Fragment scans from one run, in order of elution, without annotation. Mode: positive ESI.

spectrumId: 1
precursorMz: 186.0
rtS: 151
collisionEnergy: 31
mzs: [110.1, 111.1, 126.2, 139.1, 140.1, 157.1, 167.1, 168.1, 169.1, 170.1]
intensities: [100, 15, 3, 4, 3, 5, 36, 12, 8, 4]

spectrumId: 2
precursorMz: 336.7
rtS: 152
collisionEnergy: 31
mzs: [132.2, 161.9, 194.2, 195.2, 212.2, 250.2, 255.3, 265.2, 266.1, 277.0, 278.2, 290.1, 291.1, 292.2, 293.1, 294.0, 295.1, 296.3, 304.1, 305.2, 308.3, 309.1, 310.2, 318.1, 319.1, 320.3]
intensities: [4, 4, 4, 4, 6, 3, 3, 4, 4, 5, 25, 12, 12, 10, 11, 9, 100, 4, 6, 3, 7, 13, 10, 10, 19, 10]

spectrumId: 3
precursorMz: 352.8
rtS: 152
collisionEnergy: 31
mzs: [123.2, 162.2, 202.1, 213.1, 214.0, 215.0, 216.1, 216.9, 231.9, 233.0, 294.1, 308.4, 309.2, 311.1, 317.3, 324.3, 325.2, 334.2, 335.2]
intensities: [5, 12, 8, 6, 31, 20, 17, 6, 5, 3, 41, 3, 4, 100, 3, 5, 5, 5, 13]

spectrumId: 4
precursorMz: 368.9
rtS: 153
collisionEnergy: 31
mzs: [110.0, 166.2, 185.0, 202.2, 231.1, 281.2, 283.6, 296.6, 297.3, 310.2, 311.1, 322.1, 324.1, 327.2, 337.2, 338.1, 339.1, 340.1, 341.2, 342.1, 350.1, 351.1, 352.0, 359.1, 360.2, 361.3, 362.3, 369.1]
intensities: [5, 6, 100, 4, 7, 12, 4, 9, 5, 5, 4, 10, 15, 10, 7, 34, 43, 12, 5, 4, 17, 13, 11, 8, 36, 63, 9, 4]

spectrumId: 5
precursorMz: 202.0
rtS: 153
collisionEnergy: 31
mzs: [76.1, 81.2, 102.2, 109.2, 111.1, 123.2, 127.0, 129.0, 138.2, 139.3, 142.1, 143.1, 144.3, 155.3, 156.2, 157.1, 158.3, 159.2, 160.3, 165.2, 169.2, 171.1, 172.4, 173.1, 174.1, 183.1, 184.1, 185.1]
intensities: [6, 5, 6, 6, 12, 6, 17, 18, 7, 5, 28, 42, 6, 20, 22, 18, 9, 100, 17, 5, 6, 5, 11, 9, 6, 33, 70, 25]

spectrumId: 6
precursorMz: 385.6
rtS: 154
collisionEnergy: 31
mzs: [175.1, 201.0, 216.8, 237.9, 238.9, 240.0, 252.1, 255.2, 256.1, 257.0, 295.0, 300.3, 338.3, 339.4, 340.1, 341.1, 342.2, 353.2, 354.2, 355.0, 366.3, 367.2, 368.1, 369.1, 376.2, 377.3, 378.5, 385.3]
intensities: [25, 18, 40, 18, 26, 38, 27, 57, 50, 100, 29, 15, 32, 16, 33, 87, 43, 21, 37, 15, 93, 89, 98, 17, 38, 20, 21, 19]

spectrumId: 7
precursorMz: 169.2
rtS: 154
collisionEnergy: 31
mzs: [150.2, 151.2]
intensities: [14, 100]

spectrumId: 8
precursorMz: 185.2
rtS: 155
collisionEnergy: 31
mzs: [110.1, 167.0]
intensities: [100, 32]

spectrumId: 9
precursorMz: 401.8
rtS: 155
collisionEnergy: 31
mzs: [254.9, 268.1, 283.2, 295.9, 312.2, 328.4, 330.1, 331.3, 338.0, 339.2, 341.1, 355.1, 356.3, 357.1, 358.1, 359.2, 360.2, 361.4, 370.6, 372.4, 373.3, 374.2, 375.2, 381.1, 383.3, 384.1, 385.1, 393.9]
intensities: [14, 17, 26, 15, 16, 24, 18, 14, 20, 21, 21, 42, 42, 36, 40, 23, 69, 22, 19, 15, 36, 19, 19, 24, 29, 71, 100, 28]

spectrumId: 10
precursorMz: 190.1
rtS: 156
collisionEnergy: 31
mzs: [144.1, 172.0, 173.1, 190.0]
intensities: [7, 100, 9, 22]

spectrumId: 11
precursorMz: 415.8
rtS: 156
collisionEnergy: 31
mzs: [223.1, 327.1, 329.2, 334.9, 339.3, 342.0, 343.1, 344.2, 353.2, 355.0, 356.1, 357.1, 358.1, 369.2, 371.0, 372.0, 372.8, 385.2, 386.1, 387.2, 392.7, 393.8, 396.2, 397.1, 398.2, 399.2, 406.3, 407.2]
intensities: [4, 9, 7, 4, 4, 14, 8, 5, 7, 18, 100, 6, 4, 4, 10, 8, 4, 10, 5, 6, 9, 6, 4, 27, 53, 56, 7, 5]

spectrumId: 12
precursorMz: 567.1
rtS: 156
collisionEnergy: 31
mzs: [177.1, 205.1, 333.1, 511.5, 515.8, 549.2, 558.4]
intensities: [6, 8, 9, 100, 21, 5, 10]

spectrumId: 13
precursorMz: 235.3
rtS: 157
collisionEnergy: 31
mzs: [86.1, 87.1]
intensities: [100, 4]

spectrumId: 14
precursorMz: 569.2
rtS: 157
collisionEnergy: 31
mzs: [223.1, 224.1, 410.4, 447.3, 510.9, 514.0, 516.9, 517.5, 535.9, 546.3, 556.9, 557.7]
intensities: [100, 14, 3, 8, 22, 3, 14, 5, 6, 5, 13, 5]

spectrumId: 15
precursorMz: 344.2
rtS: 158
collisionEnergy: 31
mzs: [327.2]
intensities: [100]

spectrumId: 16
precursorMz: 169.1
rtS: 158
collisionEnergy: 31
mzs: [150.2, 151.1]
intensities: [20, 100]

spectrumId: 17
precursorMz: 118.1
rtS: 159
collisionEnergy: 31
mzs: [72.1]
intensities: [100]

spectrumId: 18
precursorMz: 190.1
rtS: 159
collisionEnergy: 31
mzs: [144.1, 172.0, 173.0, 190.0]
intensities: [7, 100, 10, 25]

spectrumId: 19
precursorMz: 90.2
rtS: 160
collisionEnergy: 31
mzs: [61.4, 62.1, 72.1, 73.1, 90.2]
intensities: [19, 56, 100, 7, 4]

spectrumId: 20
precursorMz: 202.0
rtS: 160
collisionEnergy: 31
mzs: [154.1, 155.1, 156.1, 157.1, 185.0]
intensities: [4, 28, 100, 5, 9]

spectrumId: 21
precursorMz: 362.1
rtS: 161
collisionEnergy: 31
mzs: [344.1]
intensities: [100]

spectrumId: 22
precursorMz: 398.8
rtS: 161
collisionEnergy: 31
mzs: [200.1, 218.3, 239.4, 243.9, 245.9, 255.1, 263.2, 270.2, 285.2, 287.5, 299.2, 308.2, 324.1, 325.9, 333.4, 336.0, 352.2, 353.9, 355.5, 368.2, 370.2, 371.3, 372.1, 380.2, 381.3, 382.2, 390.5, 399.1]
intensities: [44, 29, 18, 31, 40, 22, 38, 18, 28, 13, 27, 28, 19, 16, 24, 22, 41, 58, 13, 18, 26, 31, 34, 100, 25, 33, 14, 25]

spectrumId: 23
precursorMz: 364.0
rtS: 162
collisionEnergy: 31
mzs: [345.1, 346.1]
intensities: [52, 100]

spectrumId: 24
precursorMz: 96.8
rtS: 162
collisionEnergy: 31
mzs: [69.1, 79.2]
intensities: [100, 37]

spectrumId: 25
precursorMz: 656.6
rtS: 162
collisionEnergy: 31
mzs: [245.2, 563.2, 569.5, 591.1, 595.5, 623.4, 638.6, 643.3, 644.1, 644.9, 647.5]
intensities: [4, 5, 5, 4, 18, 5, 3, 9, 4, 100, 7]

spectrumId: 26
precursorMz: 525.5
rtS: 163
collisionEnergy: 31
mzs: [181.2, 217.2, 245.1, 319.3, 416.2, 427.3, 469.6, 476.5, 484.0, 511.4, 512.1, 514.8, 515.6]
intensities: [4, 9, 23, 3, 6, 7, 4, 8, 100, 50, 11, 17, 9]

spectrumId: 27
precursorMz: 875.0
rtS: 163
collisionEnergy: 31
mzs: [546.2, 563.3, 664.2, 673.3, 674.3, 691.3, 720.7, 755.5, 789.3, 790.2, 793.5, 794.4, 817.3, 818.2, 823.1, 824.1, 825.7, 829.2, 830.2, 831.0, 836.4, 837.3, 853.0, 853.7, 856.6, 857.5, 862.5, 863.2]
intensities: [10, 11, 54, 10, 23, 17, 24, 19, 17, 11, 45, 11, 32, 11, 100, 30, 23, 23, 24, 28, 44, 15, 14, 22, 11, 13, 11, 70]

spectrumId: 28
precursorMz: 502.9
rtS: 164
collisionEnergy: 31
mzs: [177.1, 205.1, 206.1, 333.1, 334.3, 447.4, 448.4, 449.4, 451.8, 483.9, 488.5, 489.9, 494.1]
intensities: [25, 32, 4, 15, 3, 100, 3, 4, 88, 7, 3, 3, 12]

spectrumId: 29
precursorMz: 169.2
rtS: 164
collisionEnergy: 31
mzs: [150.1, 151.1, 152.1]
intensities: [32, 100, 8]

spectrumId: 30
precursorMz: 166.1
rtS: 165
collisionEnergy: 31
mzs: [119.2, 120.1, 121.0, 123.1, 124.2, 132.0, 133.0, 134.0, 135.0, 136.1, 137.0, 138.1, 147.1, 148.2, 149.1]
intensities: [7, 100, 4, 11, 3, 4, 29, 7, 10, 3, 12, 46, 6, 16, 70]

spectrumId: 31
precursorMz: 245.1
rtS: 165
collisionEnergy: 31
mzs: [227.2]
intensities: [100]

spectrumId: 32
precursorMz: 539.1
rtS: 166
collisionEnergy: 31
mzs: [377.2]
intensities: [100]

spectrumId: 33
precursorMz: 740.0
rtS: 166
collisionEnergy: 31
mzs: [235.1, 263.0, 264.1, 334.2, 449.3, 569.1, 578.2, 606.4, 644.6, 645.3, 656.5, 664.1, 665.1, 669.9, 674.2, 675.2, 681.3, 682.1, 687.4, 692.2, 699.0, 703.5, 706.6, 720.5, 726.3, 727.3, 728.4, 730.1]
intensities: [24, 23, 5, 5, 7, 5, 8, 5, 100, 25, 6, 17, 13, 34, 94, 17, 32, 25, 28, 12, 10, 8, 5, 5, 5, 5, 7, 5]

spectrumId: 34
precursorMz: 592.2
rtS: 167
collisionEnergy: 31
mzs: [235.2, 236.2, 263.2, 264.2, 334.1, 425.6, 426.3, 427.6, 434.9, 448.9, 483.9, 504.0, 511.6, 512.8, 515.9, 552.5, 553.4, 559.5, 560.4, 563.1, 567.0, 569.3, 570.1, 578.2, 579.1, 580.1, 581.5]
intensities: [24, 5, 22, 3, 5, 3, 10, 3, 9, 24, 100, 8, 31, 14, 5, 7, 3, 7, 4, 5, 15, 11, 4, 6, 3, 3, 3]

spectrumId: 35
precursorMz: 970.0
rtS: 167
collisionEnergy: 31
mzs: [897.2, 898.2, 900.3, 917.0, 919.0, 921.6, 922.8, 923.6, 924.6, 926.3, 929.6, 930.8, 936.9, 937.8, 938.5, 939.6, 940.2, 941.0, 944.0, 947.1, 947.9, 950.5, 952.2, 954.2, 955.6, 957.4, 958.3, 959.5]
intensities: [22, 9, 11, 16, 9, 10, 10, 12, 12, 33, 53, 9, 20, 10, 17, 11, 32, 21, 100, 17, 15, 11, 9, 14, 16, 25, 13, 27]

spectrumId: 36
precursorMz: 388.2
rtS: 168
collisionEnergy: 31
mzs: [371.2]
intensities: [100]

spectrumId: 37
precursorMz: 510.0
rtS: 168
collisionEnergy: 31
mzs: [177.1, 205.1, 206.1, 333.1, 334.1, 449.2, 449.8, 454.4, 458.8, 459.7, 493.3, 495.6, 496.9, 500.9]
intensities: [22, 24, 4, 20, 4, 3, 4, 100, 90, 5, 6, 4, 5, 6]

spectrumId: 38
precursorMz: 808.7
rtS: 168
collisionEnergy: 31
mzs: [677.5, 708.7, 764.8, 767.5, 770.4, 771.6, 772.4, 775.0, 776.2, 777.0, 778.2, 779.2, 780.7, 781.5, 782.2, 783.7, 785.6, 786.7, 788.6, 789.7, 790.6, 793.9, 794.6, 795.3, 796.5, 797.2, 798.3, 799.7]
intensities: [13, 11, 11, 13, 12, 19, 12, 41, 25, 16, 10, 13, 20, 23, 14, 65, 10, 100, 13, 38, 10, 13, 15, 31, 22, 17, 43, 14]

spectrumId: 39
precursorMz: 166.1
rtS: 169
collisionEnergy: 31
mzs: [119.0, 120.1, 121.0, 123.1, 132.0, 133.0, 134.0, 134.9, 137.1, 138.1, 139.2, 147.0, 148.2, 149.1]
intensities: [6, 100, 5, 13, 3, 23, 10, 7, 5, 40, 3, 6, 11, 69]

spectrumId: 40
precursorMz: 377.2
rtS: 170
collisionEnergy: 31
mzs: [243.1, 244.1, 359.2, 360.3]
intensities: [100, 14, 14, 3]

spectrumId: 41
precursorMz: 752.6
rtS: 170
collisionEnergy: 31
mzs: [252.0, 461.3, 530.1, 560.1, 609.4, 646.0, 652.4, 656.5, 657.9, 660.3, 679.0, 681.8, 689.9, 691.8, 697.9, 699.1, 708.6, 711.6, 718.4, 722.3, 723.1, 731.0, 733.4, 734.6, 735.4, 736.2, 739.5, 741.5]
intensities: [17, 17, 17, 19, 20, 30, 17, 29, 17, 24, 18, 25, 17, 52, 39, 29, 30, 19, 27, 26, 81, 20, 47, 29, 31, 46, 100, 31]

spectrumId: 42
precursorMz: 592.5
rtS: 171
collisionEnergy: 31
mzs: [181.1, 217.2, 245.0, 246.2, 319.3, 359.2, 416.2, 483.8, 527.2, 528.2, 531.4, 536.1, 545.2, 546.2, 547.0, 553.1, 559.1, 559.7, 563.3, 564.3, 566.1, 568.6, 572.9, 574.5, 575.4, 576.8, 579.2, 583.5]
intensities: [4, 15, 31, 4, 4, 6, 10, 10, 12, 7, 38, 5, 4, 6, 4, 7, 73, 100, 16, 4, 4, 4, 5, 6, 4, 4, 48, 57]

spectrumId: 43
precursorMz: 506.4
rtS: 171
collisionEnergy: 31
mzs: [177.1, 205.1, 333.1, 449.3, 451.0, 455.3, 488.7, 497.4]
intensities: [20, 25, 14, 3, 100, 68, 7, 6]

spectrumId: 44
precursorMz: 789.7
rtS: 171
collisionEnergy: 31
mzs: [416.2, 518.1, 527.1, 528.1, 536.1, 546.1, 563.1, 673.3, 674.4, 691.2, 702.2, 708.2, 725.2, 738.0, 739.3, 743.9, 744.9, 745.6, 751.0, 751.8, 754.7, 760.8, 763.1, 770.0, 771.3, 772.1, 777.5, 778.4]
intensities: [11, 10, 12, 9, 20, 14, 19, 20, 25, 29, 32, 62, 23, 17, 15, 25, 23, 29, 26, 14, 13, 13, 9, 11, 13, 15, 100, 48]

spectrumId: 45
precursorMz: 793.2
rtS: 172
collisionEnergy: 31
mzs: [377.2, 378.3, 431.1, 448.1, 459.2, 476.1, 530.1, 547.3, 569.2, 644.8, 645.9, 664.2, 681.6, 687.4, 699.0, 735.4, 736.4, 737.1, 739.9, 755.3, 756.1, 764.0, 768.4, 773.0, 774.2, 775.0, 779.9, 782.0]
intensities: [27, 5, 17, 14, 5, 11, 6, 9, 5, 85, 8, 15, 26, 15, 6, 14, 11, 6, 100, 57, 25, 7, 7, 6, 8, 7, 16, 12]

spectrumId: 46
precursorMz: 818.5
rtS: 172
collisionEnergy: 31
mzs: [377.1, 450.0, 460.2, 478.1, 542.2, 559.1, 560.2, 569.4, 577.3, 630.2, 644.8, 648.3, 664.1, 681.5, 682.3, 736.4, 755.3, 756.1, 760.4, 763.3, 764.1, 768.3, 769.8, 787.6, 792.9, 793.6, 804.8, 805.6]
intensities: [9, 6, 6, 14, 8, 22, 7, 9, 12, 10, 66, 7, 11, 15, 6, 14, 31, 13, 6, 10, 24, 100, 8, 6, 8, 78, 18, 7]

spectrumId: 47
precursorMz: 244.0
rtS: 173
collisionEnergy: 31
mzs: [198.0, 226.9]
intensities: [100, 8]

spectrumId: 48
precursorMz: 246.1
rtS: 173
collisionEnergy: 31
mzs: [200.0, 228.9]
intensities: [100, 7]

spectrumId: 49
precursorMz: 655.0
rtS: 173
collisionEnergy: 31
mzs: [201.1, 377.2, 478.2, 483.9, 511.6, 532.5, 559.1, 560.3, 577.3, 578.4, 595.5, 611.3, 614.9, 623.2, 630.2, 631.3, 644.8]
intensities: [4, 3, 6, 12, 7, 3, 5, 3, 6, 3, 6, 5, 11, 6, 5, 4, 100]

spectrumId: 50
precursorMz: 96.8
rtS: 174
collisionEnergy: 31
mzs: [54.5, 55.2, 67.1, 69.1, 79.1, 97.0]
intensities: [7, 26, 12, 100, 76, 5]

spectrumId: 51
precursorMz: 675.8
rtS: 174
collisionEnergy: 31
mzs: [235.2, 263.1, 264.2, 334.1, 449.1, 483.8, 536.1, 553.3, 559.2, 559.8, 563.8, 578.3, 596.2, 597.3, 599.2, 600.8, 601.9, 605.7, 610.1, 635.1, 639.0, 641.6, 644.7, 651.1, 662.1, 662.9, 664.0, 666.5]
intensities: [69, 55, 8, 16, 15, 15, 15, 16, 100, 63, 7, 20, 58, 9, 7, 20, 35, 22, 67, 21, 7, 16, 7, 37, 8, 9, 38, 10]

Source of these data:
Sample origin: Rattus norvegicus
MS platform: Thermo Q Exactive Orbitrap
Study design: Study of cerebral metabolite pools in rat brain after acute cocaine injection and after withdrawal following repeated cocaine, compared with controls.
Material: brain tissue
Method: positive mode, reversed phase C18-PFP
Sample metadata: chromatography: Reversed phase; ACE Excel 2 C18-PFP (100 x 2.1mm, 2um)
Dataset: Cocaine administration and withdrawal
Accession: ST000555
